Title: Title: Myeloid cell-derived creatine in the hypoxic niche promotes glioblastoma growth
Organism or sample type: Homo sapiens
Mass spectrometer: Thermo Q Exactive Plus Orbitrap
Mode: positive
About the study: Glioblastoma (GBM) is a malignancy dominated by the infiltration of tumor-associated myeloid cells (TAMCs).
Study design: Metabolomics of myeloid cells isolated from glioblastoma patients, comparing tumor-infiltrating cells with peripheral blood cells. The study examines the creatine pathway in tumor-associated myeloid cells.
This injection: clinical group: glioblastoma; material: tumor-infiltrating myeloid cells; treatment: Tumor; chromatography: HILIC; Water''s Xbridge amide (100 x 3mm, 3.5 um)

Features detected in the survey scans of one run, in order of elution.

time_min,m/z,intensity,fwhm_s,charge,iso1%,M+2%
15.28,505.449,1.1e4,18,-,-,-
15.31,124.024,8.4e4,16,-,-,-
15.31,307.062,1.6e4,12,-,-,-
15.31,414.814,1.6e4,20,-,-,-
15.31,428.037,1.3e4,10,-,-,-
15.35,140.002,8.3e4,78,-,-,-
15.35,222.029,6.2e4,88,-,-,-
15.35,196.126,1.9e4,124,-,-,-
15.35,79.042,1.8e4,12,-,-,-
15.35,165.043,1.5e4,10,-,-,-
15.35,75.100,1.2e4,36,-,-,-
15.38,164.067,2.8e4,219,-,-,-
15.38,272.233,2.4e4,42,-,-,-
15.38,184.065,2.3e4,38,-,-,-
15.38,283.175,2.1e4,146,-,-,-
15.41,89.071,3.5e4,8,-,-,-
15.41,151.062,2.0e4,48,-,-,-
15.41,189.123,1.8e4,24,-,-,-
15.45,248.186,1.8e4,26,-,-,-
15.45,372.347,1.7e4,40,-,-,-
15.45,106.972,1.4e4,14,-,-,-
15.45,195.968,1.2e4,16,-,-,-
15.48,152.128,2.0e4,24,-,-,-
15.48,185.128,1.9e4,126,-,-,-
15.48,87.055,1.7e4,18,-,-,-
15.48,196.952,1.7e4,74,-,-,-
15.48,100.039,1.5e4,28,-,-,-
15.48,306.264,1.5e4,12,-,-,-
15.48,198.876,1.5e4,34,-,-,-
15.48,118.117,1.3e4,22,-,-,-
15.51,60.045,4.3e5,62,-,-,-
15.51,194.129,2.4e4,170,-,-,-
15.51,483.991,2.4e4,38,-,-,-
15.51,127.123,1.7e4,54,-,-,-
15.51,209.078,1.7e4,38,-,-,-
15.51,93.045,1.6e4,16,-,-,-
15.51,190.144,1.3e4,10,-,-,-
15.55,77.071,9.9e4,44,-,-,-
15.55,124.024,7.8e4,20,-,-,-
15.55,167.093,2.4e4,253,-,-,-
